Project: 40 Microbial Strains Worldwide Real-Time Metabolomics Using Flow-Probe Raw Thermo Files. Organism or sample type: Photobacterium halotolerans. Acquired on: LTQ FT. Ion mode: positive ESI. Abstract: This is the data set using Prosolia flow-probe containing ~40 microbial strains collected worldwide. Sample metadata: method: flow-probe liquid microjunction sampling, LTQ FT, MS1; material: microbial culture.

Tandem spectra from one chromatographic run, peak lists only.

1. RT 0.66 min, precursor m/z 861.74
mz = [455.22,661.46,675.36,679.34,693.44,702.43,703.40,730.37,748.41,749.43,817.49,818.55,825.47,826.47,831.52,842.31,843.48,844.49]
int = [8.0,4.8,6.4,7.4,11.6,12.7,4.7,9.4,100.0,38.9,15.4,6.7,14.4,5.0,6.3,7.2,49.8,20.5]

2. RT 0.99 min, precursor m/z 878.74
mz = [455.37,538.40,633.40,675.36,693.40,694.49,718.44,746.38,764.51,765.53,766.58,833.60,834.66,841.52,847.52,859.51,860.55,861.57]
int = [10.2,9.2,7.3,14.3,17.4,7.7,15.9,16.1,100.0,40.7,11.8,20.2,9.5,19.6,7.3,63.9,33.3,8.4]

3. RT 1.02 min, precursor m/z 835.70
mz = [455.24,675.43,676.49,677.51,679.31,693.42,704.47,720.52,721.48,722.49,723.40,791.50,792.51,799.61,805.54,816.42,817.48,818.46]
int = [7.0,17.6,13.1,8.5,11.5,14.2,11.3,8.0,34.0,100.0,32.8,18.1,8.1,22.1,11.9,27.0,88.3,30.8]

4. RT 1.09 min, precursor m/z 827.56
mz = [433.25,480.21,498.32,499.33,516.21,517.19,790.40,791.46,792.49,796.46,797.46,807.80,808.41,809.40]
int = [2.7,4.7,21.4,5.7,14.2,3.5,11.1,27.1,3.7,4.7,5.0,4.2,65.9,100.0]

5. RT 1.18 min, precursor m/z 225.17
mz = [192.86,197.00,206.92,207.88,208.82,209.88,210.83,211.93,212.83]
int = [4.0,4.3,10.1,7.0,100.0,9.1,96.1,5.6,6.3]

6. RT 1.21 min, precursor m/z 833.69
mz = [524.27,589.46,607.69,661.31,674.56,679.41,702.54,720.45,721.55,789.60,796.44,797.04,800.96,803.57,814.35,815.35,816.46,817.32]
int = [5.5,6.4,4.2,7.3,10.2,9.2,8.1,100.0,30.5,16.7,12.5,12.3,5.0,22.0,25.3,94.7,27.5,4.7]

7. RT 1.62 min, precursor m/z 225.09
mz = [192.95,197.06,206.99,207.90,208.87,209.89,210.84,211.79,212.83]
int = [3.4,3.7,9.5,7.0,100.0,6.1,90.0,3.9,7.3]

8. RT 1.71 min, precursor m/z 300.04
mz = [255.06,281.03,281.98,282.90,283.91,285.01,299.78]
int = [2.8,38.0,100.0,91.1,32.1,3.7,6.7]

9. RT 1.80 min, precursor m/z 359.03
mz = [268.99,269.95,271.06,271.95,285.90,286.87,287.79,288.89,326.92,340.06,340.95,342.10,342.97,344.81,358.69]
int = [6.0,8.1,2.2,2.2,6.5,13.7,20.1,6.6,13.7,5.6,100.0,7.5,7.2,18.6,8.6]

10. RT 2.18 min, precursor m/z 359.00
mz = [267.96,268.94,269.98,271.07,285.85,286.87,287.88,288.98,326.95,340.94,342.04,342.87,344.30,344.82,358.71]
int = [2.5,6.2,7.6,5.1,9.4,23.6,24.6,9.6,5.2,100.0,5.7,9.4,3.4,12.1,10.6]

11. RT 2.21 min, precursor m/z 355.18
mz = [266.90,267.99,268.94,284.77,285.80,338.96,340.01]
int = [30.9,6.6,7.9,100.0,29.8,5.7,3.6]

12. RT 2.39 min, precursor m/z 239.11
mz = [168.96,177.97,180.79,183.08,193.04,194.96,196.06,197.11,197.92,203.12,209.90,210.92,212.08,219.96,220.97,221.94,222.96,225.08]
int = [14.6,4.4,26.3,6.9,4.8,9.4,10.3,14.5,7.4,14.1,8.3,13.4,18.7,24.8,100.0,24.0,38.5,27.1]

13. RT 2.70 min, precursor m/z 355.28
mz = [266.92,267.91,268.91,284.85,285.80,338.99]
int = [25.2,4.8,6.5,100.0,18.0,4.5]

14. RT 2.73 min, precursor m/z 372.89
mz = [254.79,256.74,312.93,336.98,354.06,355.07,356.00,356.98]
int = [7.1,13.5,3.5,2.2,5.6,15.4,100.0,62.5]

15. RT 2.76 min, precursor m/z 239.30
mz = [111.00,178.96,180.88,183.06,193.01,194.10,194.98,196.06,196.90,210.09,211.04,212.01,220.05,220.90,222.05,223.05,223.96,225.00]
int = [3.7,12.3,11.7,17.4,12.4,5.8,9.9,12.2,13.5,4.9,24.9,21.8,12.3,100.0,25.4,15.9,5.5,24.8]

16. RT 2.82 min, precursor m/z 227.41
mz = [158.84,199.04,208.83,209.86,210.85,211.85,212.78]
int = [17.7,3.5,100.0,9.5,41.8,5.2,17.5]

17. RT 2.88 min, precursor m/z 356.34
mz = [266.94,267.92,268.93,284.86,285.85,286.82,338.96]
int = [28.9,7.2,10.0,100.0,23.1,14.4,4.6]

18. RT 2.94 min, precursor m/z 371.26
mz = [252.69,254.66,282.02,299.79,300.80,309.87,310.83,311.93,312.82,314.04,324.93,334.89,341.95,342.82,351.97,353.00,354.05,354.97]
int = [6.9,63.1,3.1,4.9,2.6,3.0,11.9,5.2,14.3,2.7,2.7,4.9,2.7,5.0,9.3,13.5,3.9,100.0]

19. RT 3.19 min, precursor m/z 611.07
mz = [355.02,356.07,451.34,479.21,492.53,493.86,494.71,496.25,497.22,498.24,499.32,542.68,552.66,573.95,574.85,582.24,592.33,593.27]
int = [4.0,2.1,7.4,7.8,7.6,3.1,8.8,29.8,100.0,17.1,2.8,4.2,4.3,3.8,5.9,2.9,8.7,3.0]

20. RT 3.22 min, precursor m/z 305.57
mz = [209.00,244.86,246.72,247.88,248.78,259.16,260.98,266.90,268.94,272.88,277.00,278.86,286.86,287.95,290.79,291.55,292.87,295.96]
int = [6.0,16.7,26.5,5.9,17.2,7.5,7.0,11.5,18.1,7.8,6.9,5.9,100.0,37.8,15.9,7.3,8.7,8.1]

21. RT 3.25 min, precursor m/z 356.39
mz = [266.94,267.94,268.90,269.95,284.80,285.83,286.83,338.98]
int = [32.8,9.1,12.4,2.2,100.0,30.4,17.5,5.8]

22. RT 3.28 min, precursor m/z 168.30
mz = [56.78,94.98,96.85,108.85,110.93,120.96,123.00,124.91,126.83,132.94,139.93,140.83,149.00,149.86,150.92,151.94,152.93,153.95]
int = [4.8,4.5,4.4,7.5,13.5,5.9,7.1,9.7,8.2,4.8,18.3,46.4,22.2,100.0,63.9,11.5,24.1,24.1]

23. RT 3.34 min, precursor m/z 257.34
mz = [80.83,84.95,88.88,96.83,102.80,116.96,134.92,149.00,159.01,163.01,173.08,187.06,196.68,198.69,201.07,215.10,238.91,239.99]
int = [8.7,10.3,28.3,8.3,35.9,18.6,9.4,15.9,13.9,14.3,17.5,18.4,33.3,100.0,17.5,11.5,46.5,12.5]

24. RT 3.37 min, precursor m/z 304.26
mz = [175.93,234.90,244.84,245.89,246.89,248.98,260.09,261.06,266.98,267.97,268.84,273.98,275.01,275.92,276.92,284.96,285.91,286.97]
int = [11.6,14.3,23.6,13.7,40.8,13.6,19.3,13.5,15.7,18.1,19.6,23.5,13.9,11.4,16.2,63.4,100.0,55.4]

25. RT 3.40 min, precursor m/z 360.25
mz = [242.78,244.85,270.94,286.91,287.84,288.92,290.91,291.91,292.91,300.86,302.72,324.91,332.82,334.47,341.06,341.98,342.97,345.70]
int = [26.6,36.2,21.0,22.5,24.1,49.8,19.4,13.9,14.6,19.7,25.0,21.3,14.4,18.6,30.8,100.0,41.3,15.3]

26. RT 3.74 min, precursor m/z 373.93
mz = [254.82,256.77,258.81,313.04,314.78,316.79,336.99,344.95,346.89,355.00,355.99,356.93,357.95]
int = [7.2,12.5,5.7,4.8,3.8,4.7,2.2,3.7,2.0,13.5,8.0,100.0,23.4]

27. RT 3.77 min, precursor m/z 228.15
mz = [69.86,104.86,131.92,150.92,158.90,170.98,173.05,183.00,187.01,192.87,198.98,200.92,208.91,209.87,210.89,211.96,212.89,213.91]
int = [13.2,19.5,29.3,73.1,51.4,12.8,11.7,17.7,12.2,12.2,15.0,22.1,66.7,100.0,97.5,33.8,15.6,20.4]

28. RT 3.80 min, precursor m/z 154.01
mz = [56.84,82.87,92.92,94.94,96.76,97.90,106.81,108.83,109.93,110.90,111.89,112.88,124.91,125.93,126.84,134.83,135.78,136.82]
int = [6.5,7.2,8.8,26.0,83.2,6.8,15.3,33.5,11.1,28.9,7.1,9.8,24.7,14.0,68.2,100.0,47.4,16.7]

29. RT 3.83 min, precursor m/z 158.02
mz = [90.70,104.91,110.85,111.94,112.73,114.78,115.87,116.84,128.79,129.80,130.82,132.83,138.83,139.85,140.81,141.95,142.95,143.95]
int = [6.8,6.8,3.0,3.9,8.5,31.2,3.4,6.5,100.0,8.9,28.4,6.9,14.1,10.1,6.8,9.9,5.0,3.9]

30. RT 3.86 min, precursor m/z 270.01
mz = [80.78,134.90,208.92,211.05,222.96,224.97,226.99,232.98,240.85,241.98,242.92,250.99,251.97,252.83,253.81,254.79,255.87,256.92]
int = [2.5,4.4,3.0,2.3,3.0,2.8,2.1,2.9,7.6,3.0,5.3,15.5,13.6,100.0,22.9,40.6,6.8,11.4]

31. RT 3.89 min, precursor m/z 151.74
mz = [80.88,82.77,92.85,94.83,95.93,104.86,106.94,107.88,108.84,109.74,110.87,119.86,122.92,123.95,127.74,132.83,133.84,134.86]
int = [16.1,7.3,12.4,56.1,6.1,6.5,24.3,5.9,58.7,100.0,21.1,24.3,53.6,19.0,43.0,96.3,26.7,22.4]

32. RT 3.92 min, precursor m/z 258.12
mz = [88.89,102.84,116.93,131.02,135.02,144.89,148.98,159.05,163.10,172.93,186.93,198.75,200.91,215.01,230.91,238.96,239.93,240.98]
int = [77.3,100.0,56.6,33.4,27.5,28.3,31.6,44.6,25.9,61.8,67.9,71.7,89.1,39.1,32.3,65.8,55.3,65.4]

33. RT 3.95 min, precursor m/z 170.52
mz = [56.87,85.86,100.88,108.97,113.87,114.92,124.93,126.98,127.80,128.91,141.89,142.86,146.86,151.80,152.93,154.99,156.03,156.92]
int = [5.2,8.7,4.5,5.9,5.4,5.7,7.0,9.2,4.9,42.1,20.6,100.0,11.2,59.2,75.8,34.5,47.7,4.7]

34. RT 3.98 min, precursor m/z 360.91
mz = [244.87,287.94,289.82,292.90,315.04,326.23,328.04,329.09,333.01,334.72,342.07,343.08,344.02,344.88,345.75,346.35,346.92,360.81]
int = [7.0,7.3,11.6,13.2,8.0,9.1,10.0,10.7,10.5,14.8,81.0,100.0,24.7,6.6,13.4,6.5,9.2,11.4]

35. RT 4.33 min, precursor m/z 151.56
mz = [80.86,92.82,94.84,104.90,106.85,107.90,108.92,109.75,110.85,118.85,119.88,122.87,123.96,127.87,132.81,133.88,134.81,136.96]
int = [13.6,11.9,44.7,4.0,23.1,4.5,64.8,37.2,7.9,4.1,14.8,46.8,7.3,13.4,100.0,14.7,18.5,3.9]

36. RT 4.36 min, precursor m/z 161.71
mz = [80.70,104.85,114.82,118.83,119.95,132.86,133.94,142.84,143.83,145.83,146.96]
int = [2.2,21.5,2.0,29.6,2.6,100.0,8.8,12.4,4.0,5.1,2.9]

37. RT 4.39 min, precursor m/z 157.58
mz = [104.76,110.89,114.78,115.86,128.80,129.89,132.75,138.80,139.89,141.86,142.90]
int = [7.7,2.7,29.3,2.2,100.0,6.0,8.9,22.0,2.8,9.3,2.6]

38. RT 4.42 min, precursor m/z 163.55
mz = [80.76,90.82,92.90,94.89,104.78,105.89,106.81,118.86,120.85,121.89,132.83,133.89,134.86,135.95,144.82,145.77,148.82,149.94]
int = [13.4,3.7,10.4,8.0,100.0,5.4,52.3,6.8,77.7,9.7,38.9,5.7,53.4,7.7,48.8,9.3,68.8,8.2]

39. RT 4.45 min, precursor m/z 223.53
mz = [164.81,178.96,180.92,192.83,194.97,196.05,205.05,206.00,206.88,207.88,208.87,209.81,210.81,211.98,212.90]
int = [3.9,2.4,2.1,7.5,5.7,2.1,19.0,3.9,79.4,16.9,100.0,19.9,35.4,4.2,2.3]

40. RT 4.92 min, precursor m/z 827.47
mz = [498.43,516.36,711.83,758.68,759.92,777.00,787.89,790.40,791.43,792.59,795.82,796.55,798.34,805.34,807.79,808.43,809.44,810.31]
int = [11.1,5.1,7.7,3.7,4.7,6.9,3.6,24.7,26.2,9.4,7.3,4.4,6.0,6.7,13.7,46.2,100.0,14.3]

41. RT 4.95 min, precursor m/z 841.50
mz = [443.13,668.59,728.82,771.64,784.78,791.01,795.73,796.87,804.27,804.86,805.38,806.47,811.00,822.53,823.54,824.36,825.09,825.68]
int = [5.1,5.7,2.8,12.1,6.2,21.0,2.7,4.7,4.1,4.4,23.0,16.1,7.6,74.5,100.0,7.8,2.9,7.6]

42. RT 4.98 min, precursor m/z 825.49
mz = [498.18,516.29,766.50,787.78,788.68,789.40,790.29,806.55,807.39]
int = [13.0,15.3,2.2,2.5,2.5,29.5,12.1,8.0,100.0]

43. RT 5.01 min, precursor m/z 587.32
mz = [392.91,403.18,455.14,456.36,468.73,474.22,492.09,529.04,541.32,543.00,546.68,558.45,559.25,566.09,568.32,569.31,570.50]
int = [3.4,12.3,8.4,3.1,4.0,100.0,3.4,6.0,7.3,3.6,7.2,2.8,14.0,2.7,6.8,43.9,5.7]

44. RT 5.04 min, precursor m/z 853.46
mz = [516.04,816.38,817.47,818.00,833.91,835.42,836.45]
int = [6.5,11.8,28.2,2.7,3.5,100.0,16.2]

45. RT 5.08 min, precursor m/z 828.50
mz = [498.16,791.37,792.30,809.41,810.53]
int = [17.9,12.4,21.2,100.0,17.1]

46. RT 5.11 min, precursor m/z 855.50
mz = [480.31,498.41,499.17,517.45,758.09,818.86,819.60,836.40,837.52]
int = [7.5,13.8,13.1,2.6,2.8,7.5,20.3,75.8,100.0]

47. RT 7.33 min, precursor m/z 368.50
mz = [148.95,252.90,281.08,297.14,298.72,300.87,308.91,310.81,323.09,324.40,325.10,332.91,339.13,340.18,340.84,349.05,349.98,351.23]
int = [11.7,21.8,36.2,10.4,62.7,100.0,21.8,24.5,33.3,29.9,36.1,24.5,11.7,18.4,41.2,11.1,47.0,35.8]

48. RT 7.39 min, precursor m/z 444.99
mz = [226.05,327.27,328.87,341.05,355.09,366.18,369.45,373.64,376.01,386.86,408.05,426.26,426.94,427.91,428.94,431.26]
int = [13.5,2.8,7.1,5.5,2.8,2.5,2.5,2.5,19.9,5.8,6.8,13.6,23.1,2.6,100.0,24.6]

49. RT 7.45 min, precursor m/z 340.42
mz = [272.97,311.97,312.95,322.14,323.03,324.14,324.87]
int = [13.6,2.0,4.8,7.4,11.0,2.4,100.0]

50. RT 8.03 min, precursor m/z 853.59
mz = [480.32,498.30,516.29,739.43,817.51,818.44,834.41,835.34,836.49]
int = [2.0,14.7,10.0,4.4,24.1,4.1,11.3,100.0,2.5]

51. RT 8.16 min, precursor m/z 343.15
mz = [180.92,189.02,195.90,239.92,257.02,281.01,284.09,298.11,299.11,306.98,324.04,325.06,325.94,326.91,328.03]
int = [4.7,7.2,24.3,58.8,2.1,2.6,3.1,2.9,6.3,3.3,9.7,52.1,100.0,94.7,18.3]

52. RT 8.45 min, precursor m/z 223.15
mz = [72.87,164.75,166.99,176.93,178.89,192.90,194.88,195.97,196.92,203.95,204.89,205.92,206.88,207.90,208.88,209.84,210.82,212.77]
int = [5.8,12.3,5.1,5.4,5.5,10.1,14.5,4.7,5.0,6.8,37.7,6.5,75.1,9.9,100.0,9.4,31.1,7.0]

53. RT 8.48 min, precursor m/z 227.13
mz = [128.98,156.98,170.89,179.98,180.93,182.96,191.05,197.95,198.97,199.95,207.97,208.85,209.87,210.87,211.87,212.84,214.81,226.90]
int = [7.7,2.3,3.1,2.9,5.3,2.9,3.3,4.8,7.3,3.2,9.4,100.0,19.0,41.3,13.8,17.6,3.0,3.2]

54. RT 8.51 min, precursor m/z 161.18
mz = [104.84,114.89,116.86,118.84,131.89,132.87,133.88,142.84,143.84,144.94,145.98,146.91]
int = [16.6,5.3,3.9,25.3,4.5,100.0,10.2,26.9,9.8,7.3,4.0,2.4]

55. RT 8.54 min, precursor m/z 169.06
mz = [108.88,112.90,122.89,123.92,124.90,125.96,137.92,138.93,139.92,140.86,141.80,149.94,150.84,151.92,152.92,153.84,154.85,168.88]
int = [6.9,5.4,8.2,6.0,6.0,4.9,7.0,5.1,13.5,23.0,8.1,17.1,100.0,18.2,8.8,6.7,8.5,6.7]

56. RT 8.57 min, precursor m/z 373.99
mz = [355.01,356.09,356.94,357.96,365.14]
int = [13.8,11.0,100.0,19.8,2.2]

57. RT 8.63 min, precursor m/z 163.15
mz = [80.76,92.92,104.79,105.91,106.85,118.86,119.95,120.86,132.90,133.81,134.85,135.92,143.89,144.82,145.95,146.88,148.95,162.81]
int = [12.1,7.8,89.8,11.1,45.8,8.6,9.9,69.5,16.8,21.9,52.0,9.2,22.0,100.0,5.9,7.9,16.4,9.7]

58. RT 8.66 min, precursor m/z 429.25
mz = [340.94,341.96,357.29,358.50,359.00,359.64,410.04,411.05,412.08,419.49,420.32]
int = [51.5,7.6,2.1,100.0,14.1,16.4,6.7,9.2,5.4,3.1,5.0]

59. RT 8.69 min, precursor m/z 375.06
mz = [189.01,250.91,316.81,329.08,330.09,331.07,336.58,338.85,339.38,347.01,347.98,356.08,357.06,357.95,358.95,365.09,365.67,366.43]
int = [8.3,15.2,7.2,8.7,7.5,7.7,6.5,8.0,6.8,13.0,6.3,43.1,49.2,100.0,28.6,13.2,11.9,20.8]

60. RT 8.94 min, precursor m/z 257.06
mz = [80.75,82.79,138.75,139.90,140.87,186.96,196.70,198.69,211.02,213.04,218.97,228.01,228.88,230.79,237.96,238.93,246.95,256.89]
int = [6.8,2.8,2.9,16.2,4.9,3.6,35.2,100.0,3.0,4.6,2.8,3.4,3.1,2.9,15.4,24.3,3.7,2.7]

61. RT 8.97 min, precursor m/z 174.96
mz = [59.72,69.88,71.78,73.84,113.85,115.83,127.79,128.76,129.84,131.83,132.82,145.84,146.81,149.84,155.85,156.85,157.88,174.83]
int = [30.9,2.0,2.3,26.0,2.6,25.9,2.4,11.4,18.6,13.9,3.8,2.3,15.4,2.6,8.5,100.0,50.9,3.8]

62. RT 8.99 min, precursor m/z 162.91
mz = [62.66,76.78,80.86,94.84,104.75,106.92,115.80,118.94,119.85,120.83,132.91,133.85,134.87,135.88,143.86,144.85,148.91,162.78]
int = [9.3,3.7,3.9,3.5,29.5,13.9,7.4,5.0,11.3,24.5,7.4,13.7,31.1,3.5,42.8,100.0,4.0,12.7]

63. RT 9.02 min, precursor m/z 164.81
mz = [94.94,105.86,106.92,108.90,118.94,119.76,120.80,121.85,122.85,128.86,134.94,135.98,136.96,145.83,146.76,148.00,150.82,164.76]
int = [9.0,5.5,5.1,9.8,8.2,41.3,72.5,9.0,18.2,6.3,6.3,12.0,18.6,29.7,100.0,5.1,6.7,8.9]

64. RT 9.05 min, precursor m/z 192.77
mz = [62.67,73.79,134.92,147.84,149.95,161.80,165.00,173.79,174.72,175.93,192.81]
int = [2.8,18.2,6.0,3.3,2.4,7.8,3.2,100.0,91.6,2.5,2.4]

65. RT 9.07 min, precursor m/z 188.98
mz = [70.85,82.77,85.77,132.98,142.86,143.95,144.94,145.87,146.99,159.90,160.90,162.81,169.82,170.82,171.96,177.83,178.94,180.76]
int = [3.6,3.8,100.0,4.4,5.3,5.0,5.7,6.9,9.4,19.2,17.8,10.0,8.9,43.5,5.0,4.7,3.7,5.5]

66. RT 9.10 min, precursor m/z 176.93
mz = [59.86,73.81,74.93,94.91,106.94,116.90,119.95,120.85,130.83,131.82,132.81,133.85,134.95,147.96,148.89,157.91,158.83,159.81]
int = [6.1,100.0,5.9,8.2,9.3,6.3,11.3,25.7,10.3,33.1,19.9,24.5,14.6,7.5,25.5,36.4,63.9,13.2]

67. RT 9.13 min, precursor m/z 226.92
mz = [128.98,154.88,158.76,180.98,182.02,182.85,197.88,198.91,199.89,200.92,207.92,208.91,209.88,210.92,211.82,214.11,216.83,226.93]
int = [24.5,6.7,9.1,10.6,6.2,10.8,20.6,30.2,5.6,6.3,24.3,100.0,30.5,15.1,11.9,6.6,11.9,7.4]

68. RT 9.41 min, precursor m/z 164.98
mz = [69.86,78.79,96.81,118.83,119.77,120.83,121.96,122.94,123.98,128.84,132.81,134.87,135.92,136.88,145.77,146.76,147.97,164.93]
int = [2.7,3.1,3.3,4.6,50.9,99.3,6.2,5.9,6.0,10.5,5.4,3.2,11.0,12.3,16.2,100.0,4.9,7.0]

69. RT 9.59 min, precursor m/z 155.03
mz = [69.80,73.81,96.68,109.79,111.80,125.85,126.85,129.72,136.72]
int = [2.8,8.9,2.2,3.7,35.1,3.3,100.0,2.4,24.6]

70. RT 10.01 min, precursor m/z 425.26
mz = [345.79,347.16,347.92,361.23,361.99,366.00,366.96,367.79,368.62,369.59,406.20,407.11,409.30,410.20,411.05,415.26,416.20,416.98]
int = [17.4,33.0,18.9,18.1,12.7,10.9,11.0,18.8,24.6,13.7,8.9,8.8,19.1,39.3,19.6,57.2,100.0,46.0]

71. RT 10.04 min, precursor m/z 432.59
mz = [316.72,355.07,369.12,369.79,373.85,374.72,375.70,376.54,395.96,413.25,414.13,415.14,417.24,418.11,422.26,422.80,423.33,424.14]
int = [30.2,25.7,79.6,21.3,22.4,73.6,78.2,100.0,19.6,19.3,45.1,30.5,59.9,63.1,44.9,32.4,77.1,74.4]

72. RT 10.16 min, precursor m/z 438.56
mz = [308.14,322.91,324.05,347.27,378.81,380.03,380.97,381.92,393.12,401.90,402.90,411.04,419.17,420.17,421.23,428.79,429.31,430.10]
int = [34.9,53.8,40.6,20.9,28.6,47.9,66.5,30.1,27.1,28.2,47.1,21.3,74.5,100.0,62.4,20.3,64.8,57.6]

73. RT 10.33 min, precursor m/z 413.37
mz = [170.99,258.77,260.09,294.87,296.80,301.00,302.07,352.88,354.89,355.94,368.00,376.99,378.12,380.06,394.12,395.07,396.12,397.08]
int = [7.2,4.4,7.0,9.7,9.9,100.0,22.6,5.4,10.7,5.9,4.2,8.9,4.6,22.3,14.4,22.1,19.6,4.3]

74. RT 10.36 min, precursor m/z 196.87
mz = [80.71,82.79,137.91,152.89,154.01,155.02,167.87,168.84,169.97,170.89,177.85,178.87,179.97,196.85]
int = [100.0,3.6,2.8,2.2,2.7,3.3,5.7,9.7,2.5,2.4,19.3,79.7,3.7,3.8]
